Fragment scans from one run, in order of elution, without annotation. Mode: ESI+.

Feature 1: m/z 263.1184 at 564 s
Dominant, > 60 % | 111.044
Major, 25–60 % | 83.049 / 95.086 / 97.028 / 105.070
Minor, 5–25 % | 67.054 / 69.034 / 91.055 / 93.069 / 107.086 / 112.047 / 119.085 / 123.045 / 123.081 / 125.096 / 133.066 / 147.082 / 149.097 / 151.078 / 161.061 / 189.057
Trace, ≤ 5 % | 121.066

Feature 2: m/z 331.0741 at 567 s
Dominant, > 60 % | 315.053 / 316.052
Major, 25–60 % | 130.990 / 139.029 / 195.019 / 201.050 / 209.036 / 270.052 / 287.073
Minor, 5–25 % | 105.067 / 135.087 / 149.060 / 159.041 / 191.031 / 197.051 / 210.035 / 255.037 / 277.132 / 317.053

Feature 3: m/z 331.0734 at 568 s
Dominant, > 60 % | 130.988 / 270.058 / 315.050 / 316.058
Major, 25–60 % | 132.989 / 255.033
Minor, 5–25 % | 109.067 / 117.097 / 209.036 / 316.761

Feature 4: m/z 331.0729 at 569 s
Dominant, > 60 % | 316.051
Major, 25–60 % | 223.019 / 270.064 / 315.054 / 317.057
Minor, 5–25 % | 97.027 / 102.976 / 132.988 / 139.028 / 183.032 / 195.014 / 209.038 / 223.069 / 241.025 / 271.059

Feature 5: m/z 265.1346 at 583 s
Dominant, > 60 % | 83.049
Major, 25–60 % | 97.028
Minor, 5–25 % | 67.058 / 69.033 / 79.057 / 81.068 / 91.054 / 93.071 / 105.070 / 107.084 / 111.044 / 119.089 / 121.066 / 125.063 / 135.077 / 145.092 / 149.061 / 149.112 / 153.089 / 153.111 / 163.079 / 173.135

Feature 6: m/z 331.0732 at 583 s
Dominant, > 60 % | 153.020 / 215.071 / 243.065
Major, 25–60 % | 149.023 / 271.062
Minor, 5–25 % | 83.049 / 95.050 / 107.052 / 154.023 / 183.080 / 195.019 / 216.077 / 244.066 / 272.063 / 289.066
Trace, ≤ 5 % | 93.070 / 121.026 / 157.021 / 167.031 / 245.070 / 316.049

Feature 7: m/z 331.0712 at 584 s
Dominant, > 60 % | 153.018 / 215.071 / 243.066
Major, 25–60 % | 149.023 / 271.062
Minor, 5–25 % | 83.049 / 107.049 / 154.018 / 167.033 / 183.065 / 195.029 / 216.073 / 244.066 / 272.063 / 289.072 / 316.064
Trace, ≤ 5 % | 125.020 / 135.037 / 154.049 / 245.085

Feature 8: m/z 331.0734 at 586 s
Dominant, > 60 % | 153.019 / 215.071 / 243.065
Major, 25–60 % | 149.024 / 271.059
Minor, 5–25 % | 107.054 / 107.092 / 150.024 / 154.024 / 167.033 / 167.060 / 195.030 / 216.075 / 244.078 / 272.060 / 272.109 / 289.075
Trace, ≤ 5 % | 83.050 / 119.048 / 183.061 / 243.198 / 290.077

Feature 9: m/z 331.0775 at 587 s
Dominant, > 60 % | 153.018 / 215.070 / 243.066
Major, 25–60 % | 149.022 / 271.062
Minor, 5–25 % | 107.049 / 154.017 / 167.033 / 195.026 / 216.076 / 244.068 / 289.069
Trace, ≤ 5 % | 109.070

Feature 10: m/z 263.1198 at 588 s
Dominant, > 60 % | 83.049
Major, 25–60 % | 93.072
Minor, 5–25 % | 67.054 / 79.051 / 84.050 / 91.054 / 95.085 / 97.026 / 105.067 / 107.084 / 117.075 / 119.053 / 121.063 / 133.068 / 139.038 / 147.076 / 149.060 / 153.092 / 165.054 / 165.081 / 166.050 / 179.072

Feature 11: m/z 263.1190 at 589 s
Dominant, > 60 % | 83.049
Major, 25–60 % | 107.086
Minor, 5–25 % | 67.053 / 79.053 / 81.070 / 85.026 / 91.052 / 93.070 / 95.049 / 95.084 / 97.029 / 105.069 / 111.044 / 119.087 / 123.078 / 133.062 / 143.085 / 145.100 / 161.060 / 165.065 / 171.113 / 179.071

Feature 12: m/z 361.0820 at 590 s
Dominant, > 60 % | 153.018
Major, 25–60 % | 149.022 / 245.082 / 273.074
Minor, 5–25 % | 137.060 / 161.024 / 195.034 / 269.045 / 274.079 / 286.045 / 301.072
Trace, ≤ 5 % | 154.025

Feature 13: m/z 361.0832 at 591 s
Dominant, > 60 % | 153.019 / 273.077
Major, 25–60 % | 149.024 / 245.082 / 301.070
Minor, 5–25 % | 137.059 / 154.022 / 161.027 / 195.029 / 246.085 / 269.047 / 274.085
Trace, ≤ 5 % | 167.032 / 217.050 / 241.046 / 286.046 / 302.078 / 319.085

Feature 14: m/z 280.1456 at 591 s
Dominant, > 60 % | 83.050
Major, 25–60 % | 107.084 / 179.070
Minor, 5–25 % | 69.035 / 79.053 / 84.051 / 91.056 / 93.071 / 95.087 / 105.068 / 123.086 / 133.064 / 135.073 / 149.094 / 151.070 / 157.104 / 165.090 / 171.111 / 179.998 / 185.102 / 197.085 / 199.113

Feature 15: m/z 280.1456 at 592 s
Dominant, > 60 % | 83.049
Minor, 5–25 % | 69.039 / 81.035 / 81.068 / 91.055 / 93.069 / 95.085 / 97.027 / 105.068 / 107.087 / 121.062 / 123.084 / 149.103 / 165.102 / 166.095 / 179.071 / 197.081
Trace, ≤ 5 % | 79.055 / 149.067 / 163.084 / 171.121 / 217.121

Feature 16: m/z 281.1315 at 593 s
Dominant, > 60 % | 83.049
Minor, 5–25 % | 79.056 / 81.036 / 93.072 / 95.047 / 95.086 / 97.025 / 105.073 / 107.085 / 123.078 / 142.080 / 147.073 / 149.097 / 179.068
Trace, ≤ 5 % | 81.067 / 84.056 / 165.088

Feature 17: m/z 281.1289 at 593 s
Dominant, > 60 % | 83.048
Minor, 5–25 % | 79.055 / 93.072 / 95.085 / 105.070 / 107.085 / 109.070 / 123.079 / 149.098 / 165.093 / 179.070 / 197.086
Trace, ≤ 5 % | 101.066 / 119.082 / 173.088 / 199.117

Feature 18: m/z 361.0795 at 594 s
Dominant, > 60 % | 153.018
Major, 25–60 % | 149.023 / 245.080 / 273.076
Minor, 5–25 % | 137.062 / 154.023 / 195.029 / 241.045 / 246.090 / 274.080 / 286.046 / 301.070 / 302.078
Trace, ≤ 5 % | 217.054 / 269.048

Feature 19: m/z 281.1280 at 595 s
Dominant, > 60 % | 83.048
Major, 25–60 % | 149.095
Minor, 5–25 % | 81.067 / 91.057 / 93.071 / 105.069 / 107.082 / 149.057 / 150.095 / 157.100 / 179.072
Trace, ≤ 5 % | 93.040 / 97.027 / 101.061 / 111.040 / 119.089 / 121.061 / 123.078 / 129.074 / 173.125 / 189.126 / 191.146

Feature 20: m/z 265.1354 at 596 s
Dominant, > 60 % | 83.048
Minor, 5–25 % | 79.053 / 84.053 / 93.068 / 107.048 / 109.098 / 121.067 / 125.060 / 149.094 / 165.091 / 167.070
Trace, ≤ 5 % | 81.068 / 91.053 / 95.086 / 149.062

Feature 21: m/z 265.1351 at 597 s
Dominant, > 60 % | 83.048
Minor, 5–25 % | 79.054 / 84.049 / 93.070 / 107.048 / 121.065 / 125.059 / 167.073
Trace, ≤ 5 % | 80.057 / 95.085 / 111.043

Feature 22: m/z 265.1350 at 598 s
Dominant, > 60 % | 83.049
Major, 25–60 % | 167.069
Minor, 5–25 % | 79.055 / 84.051 / 93.071 / 107.050 / 109.102 / 121.065 / 125.061 / 149.061

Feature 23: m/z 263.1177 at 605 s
Dominant, > 60 % | 83.049
Major, 25–60 % | 95.086
Minor, 5–25 % | 67.055 / 91.054 / 93.070 / 105.069 / 111.044 / 123.079 / 133.066 / 135.079 / 149.093 / 161.057
Trace, ≤ 5 % | 69.034 / 79.054 / 84.054 / 96.088 / 107.082 / 121.065

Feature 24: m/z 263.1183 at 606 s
Dominant, > 60 % | 83.049
Major, 25–60 % | 95.085
Minor, 5–25 % | 67.053 / 91.052 / 93.070 / 97.028 / 105.069 / 111.045 / 123.082 / 133.066 / 161.063 / 163.074
Trace, ≤ 5 % | 69.033 / 121.066 / 135.081 / 149.098 / 151.074

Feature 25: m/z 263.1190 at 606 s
Dominant, > 60 % | 83.049
Major, 25–60 % | 95.086
Minor, 5–25 % | 67.053 / 97.028 / 105.071 / 111.045 / 123.079 / 133.065 / 149.096 / 161.060 / 163.074
Trace, ≤ 5 % | 84.054 / 91.053 / 93.071 / 121.067 / 137.061

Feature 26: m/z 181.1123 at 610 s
Dominant, > 60 % | 93.071 / 107.086 / 135.117
Major, 25–60 % | 79.053 / 81.069 / 91.053 / 95.085 / 105.069 / 119.087 / 121.062 / 121.101 / 145.101 / 163.112
Minor, 5–25 % | 59.050 / 67.055 / 69.068 / 77.039 / 108.086 / 117.072 / 130.077 / 135.082 / 139.078

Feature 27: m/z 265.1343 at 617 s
Dominant, > 60 % | 83.049
Minor, 5–25 % | 79.056 / 84.053 / 91.054 / 95.047 / 105.072 / 107.085 / 119.059 / 123.079 / 133.102 / 143.111 / 147.100 / 149.095 / 150.104
Trace, ≤ 5 % | 119.086 / 121.068 / 131.077 / 167.083

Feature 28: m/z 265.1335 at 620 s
Dominant, > 60 % | 83.049
Major, 25–60 % | 149.095
Minor, 5–25 % | 93.069 / 97.027 / 105.071 / 107.089 / 109.064 / 111.066 / 117.071 / 119.086 / 121.065 / 123.079 / 135.121 / 139.093 / 145.061 / 145.101 / 150.098 / 163.127
Trace, ≤ 5 % | 79.057 / 95.063 / 131.078 / 159.082

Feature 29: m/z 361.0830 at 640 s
Dominant, > 60 % | 167.033
Minor, 5–25 % | 135.047 / 163.042 / 168.038 / 209.047 / 245.079 / 273.074 / 301.070 / 302.087
Trace, ≤ 5 % | 97.098 / 119.087 / 274.080 / 302.141

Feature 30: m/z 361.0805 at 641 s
Dominant, > 60 % | 167.034
Minor, 5–25 % | 163.038 / 168.040 / 209.049 / 245.079 / 273.077 / 274.090 / 301.073
Trace, ≤ 5 % | 125.107

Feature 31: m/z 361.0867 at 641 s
Dominant, > 60 % | 167.034
Major, 25–60 % | 273.074
Minor, 5–25 % | 125.094 / 163.039 / 168.032 / 181.049 / 245.087 / 301.073 / 319.087
Trace, ≤ 5 % | 209.044

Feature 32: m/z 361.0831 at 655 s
Dominant, > 60 % | 167.034 / 245.080 / 273.076
Major, 25–60 % | 163.041 / 301.073
Minor, 5–25 % | 68.027 / 123.045 / 135.042 / 168.035 / 178.040 / 181.054 / 203.031 / 209.049 / 210.074 / 212.051 / 246.082 / 256.095 / 271.186 / 274.083 / 274.132 / 301.135 / 319.088

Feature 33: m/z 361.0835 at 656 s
Dominant, > 60 % | 167.034 / 245.079 / 273.079
Major, 25–60 % | 163.039 / 301.073
Minor, 5–25 % | 123.045 / 168.039 / 209.044 / 246.082 / 274.082 / 302.077 / 319.079
Trace, ≤ 5 % | 179.038 / 203.034 / 245.195

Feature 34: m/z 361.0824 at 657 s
Dominant, > 60 % | 167.034 / 245.081 / 273.075
Major, 25–60 % | 163.039 / 301.074
Minor, 5–25 % | 123.044 / 164.039 / 168.037 / 181.050 / 209.044 / 246.082 / 274.076 / 319.077
Trace, ≤ 5 % | 141.052 / 169.043 / 179.039 / 203.031 / 275.080 / 302.074

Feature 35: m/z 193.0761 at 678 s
Dominant, > 60 % | 67.055 / 91.054
Major, 25–60 % | 79.054 / 95.049 / 119.086
Minor, 5–25 % | 65.038 / 69.033 / 77.041 / 81.033 / 81.070 / 93.071 / 95.083 / 105.070 / 107.050 / 107.086 / 111.044 / 117.074 / 121.064 / 123.078 / 128.061 / 137.095 / 147.081

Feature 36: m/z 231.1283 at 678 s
Dominant, > 60 % | 83.049
Minor, 5–25 % | 105.068 / 107.086 / 119.085 / 145.102 / 147.079 / 172.119 / 185.124
Trace, ≤ 5 % | 77.036 / 107.055 / 109.061 / 128.071 / 143.087 / 170.108 / 171.121

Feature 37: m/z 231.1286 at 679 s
Dominant, > 60 % | 83.049
Minor, 5–25 % | 81.071 / 84.051 / 91.056 / 105.070 / 117.068 / 119.085 / 129.069 / 131.087 / 143.086 / 145.104 / 147.079 / 157.102

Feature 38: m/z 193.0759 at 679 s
Dominant, > 60 % | 67.054 / 91.055
Major, 25–60 % | 77.039 / 79.054 / 81.070 / 93.070 / 95.049 / 119.085
Minor, 5–25 % | 65.038 / 69.033 / 81.033 / 95.086 / 103.054 / 104.060 / 105.071 / 107.084 / 109.102 / 111.044 / 117.069 / 121.064 / 129.069 / 147.077

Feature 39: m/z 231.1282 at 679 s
Dominant, > 60 % | 83.049
Minor, 5–25 % | 91.054 / 119.085 / 143.088 / 145.100 / 147.079 / 185.130
Trace, ≤ 5 % | 117.070

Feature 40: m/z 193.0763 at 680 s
Dominant, > 60 % | 67.054 / 91.054
Major, 25–60 % | 77.037 / 79.054 / 93.070 / 95.050 / 105.070 / 119.085
Minor, 5–25 % | 65.039 / 69.034 / 81.034 / 81.071 / 92.057 / 95.086 / 103.055 / 104.061 / 107.087 / 111.044 / 117.070 / 121.064 / 123.081 / 147.081

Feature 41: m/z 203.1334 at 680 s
Dominant, > 60 % | 105.070 / 119.086
Major, 25–60 % | 91.053 / 133.101 / 147.080
Minor, 5–25 % | 67.054 / 77.036 / 79.054 / 81.068 / 83.051 / 93.067 / 95.089 / 106.077 / 107.082 / 117.069 / 128.062 / 129.068 / 131.089 / 132.085 / 134.110 / 145.102 / 157.101

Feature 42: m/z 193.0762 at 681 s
Dominant, > 60 % | 67.054 / 91.054
Major, 25–60 % | 77.038 / 79.054 / 93.070 / 95.049 / 119.086
Minor, 5–25 % | 65.039 / 69.033 / 81.034 / 81.069 / 95.085 / 103.055 / 105.070 / 107.048 / 107.087 / 109.103 / 111.045 / 117.071 / 121.065 / 123.082 / 147.079

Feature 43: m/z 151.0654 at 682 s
Dominant, > 60 % | 91.054 / 121.065
Major, 25–60 % | 77.038 / 79.054 / 93.069 / 103.055 / 105.071
Minor, 5–25 % | 65.044 / 67.055 / 78.041 / 80.057 / 81.033 / 95.049 / 107.051 / 108.057 / 116.059 / 122.070 / 133.063
Trace, ≤ 5 % | 95.089 / 106.075 / 123.079 / 149.095

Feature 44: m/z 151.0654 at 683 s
Dominant, > 60 % | 121.065
Major, 25–60 % | 77.039 / 79.053 / 91.054 / 105.070
Minor, 5–25 % | 65.038 / 67.055 / 78.044 / 80.062 / 81.070 / 92.062 / 93.069 / 95.050 / 95.086 / 103.054 / 106.072 / 107.051 / 115.053 / 116.061 / 122.068 / 133.062 / 134.082

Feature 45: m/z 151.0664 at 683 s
Dominant, > 60 % | 91.056 / 121.066
Major, 25–60 % | 77.038 / 79.054 / 105.072
Minor, 5–25 % | 65.039 / 67.056 / 92.066 / 93.068 / 95.086 / 103.054 / 109.063 / 115.060 / 116.067 / 122.068 / 133.068 / 149.094
Trace, ≤ 5 % | 81.068 / 105.035 / 134.072 / 147.108

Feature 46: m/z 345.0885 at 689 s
Dominant, > 60 % | 330.076
Major, 25–60 % | 331.083
Minor, 5–25 % | 284.067 / 287.057 / 315.050 / 329.065

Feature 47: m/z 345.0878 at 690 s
Dominant, > 60 % | 330.074
Minor, 5–25 % | 287.058 / 288.051 / 291.217 / 299.055 / 315.048 / 331.080 / 331.173
Trace, ≤ 5 % | 317.084 / 329.065

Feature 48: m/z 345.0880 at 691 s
Dominant, > 60 % | 330.072
Major, 25–60 % | 315.048
Minor, 5–25 % | 107.111 / 123.089 / 173.138 / 238.147 / 269.095 / 284.061 / 287.054 / 315.160 / 316.087 / 329.056 / 331.083 / 332.077

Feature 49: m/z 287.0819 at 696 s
Dominant, > 60 % | 167.034
Major, 25–60 % | 147.045
Minor, 5–25 % | 119.050 / 168.039
Trace, ≤ 5 % | 123.043

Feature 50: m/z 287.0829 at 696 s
Dominant, > 60 % | 147.044 / 167.034
Minor, 5–25 % | 119.050 / 123.044 / 148.047 / 168.039

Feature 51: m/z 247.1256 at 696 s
Dominant, > 60 % | 83.049
Minor, 5–25 % | 67.054 / 91.055 / 93.070 / 105.070 / 107.087 / 111.044 / 119.084 / 147.083 / 149.094
Trace, ≤ 5 % | 79.053 / 109.064

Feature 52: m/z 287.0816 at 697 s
Dominant, > 60 % | 167.034
Major, 25–60 % | 147.044
Minor, 5–25 % | 119.049 / 148.047 / 168.037

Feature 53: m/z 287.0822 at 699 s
Dominant, > 60 % | 167.034
Major, 25–60 % | 147.044
Minor, 5–25 % | 119.049 / 148.047 / 168.038
Trace, ≤ 5 % | 123.044

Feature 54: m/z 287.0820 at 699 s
Dominant, > 60 % | 167.034
Major, 25–60 % | 147.044
Minor, 5–25 % | 119.049 / 148.048 / 168.037

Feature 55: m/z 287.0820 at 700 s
Dominant, > 60 % | 167.034
Major, 25–60 % | 147.044
Minor, 5–25 % | 119.049 / 148.047 / 168.038

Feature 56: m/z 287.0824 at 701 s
Dominant, > 60 % | 147.044 / 167.034
Minor, 5–25 % | 119.048 / 148.047 / 168.037

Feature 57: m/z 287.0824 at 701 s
Dominant, > 60 % | 167.034
Major, 25–60 % | 147.044
Minor, 5–25 % | 119.050 / 148.046 / 168.037
Trace, ≤ 5 % | 123.044

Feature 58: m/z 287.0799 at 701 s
Dominant, > 60 % | 147.044 / 167.034
Minor, 5–25 % | 119.049 / 168.038
Trace, ≤ 5 % | 148.048 / 153.017

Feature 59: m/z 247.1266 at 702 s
Dominant, > 60 % | 83.050
Minor, 5–25 % | 91.053 / 93.068 / 95.051 / 111.044 / 119.086 / 147.082 / 149.095 / 151.074
Trace, ≤ 5 % | 109.064

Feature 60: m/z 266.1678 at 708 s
Dominant, > 60 % | 83.049
Major, 25–60 % | 147.080
Minor, 5–25 % | 67.057 / 81.072 / 84.053 / 91.057 / 93.069 / 95.051 / 95.084 / 105.070 / 107.056 / 107.086 / 109.101 / 111.045 / 119.086 / 121.101 / 123.078 / 137.096 / 149.099 / 165.094 / 175.072 / 193.094

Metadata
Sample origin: Myoporum tetrandrum
Instrument: micrOTOF-Q II
Preparation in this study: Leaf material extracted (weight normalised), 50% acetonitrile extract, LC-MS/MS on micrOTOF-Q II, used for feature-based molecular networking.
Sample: setting: southwestern temperate; material: leaf extract; phylogenetic clade: ag
Project: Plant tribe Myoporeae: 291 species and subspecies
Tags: Eremophila, Scrophulariaceae, Myoporeae, diterpenoid, serrulatane, viscidane
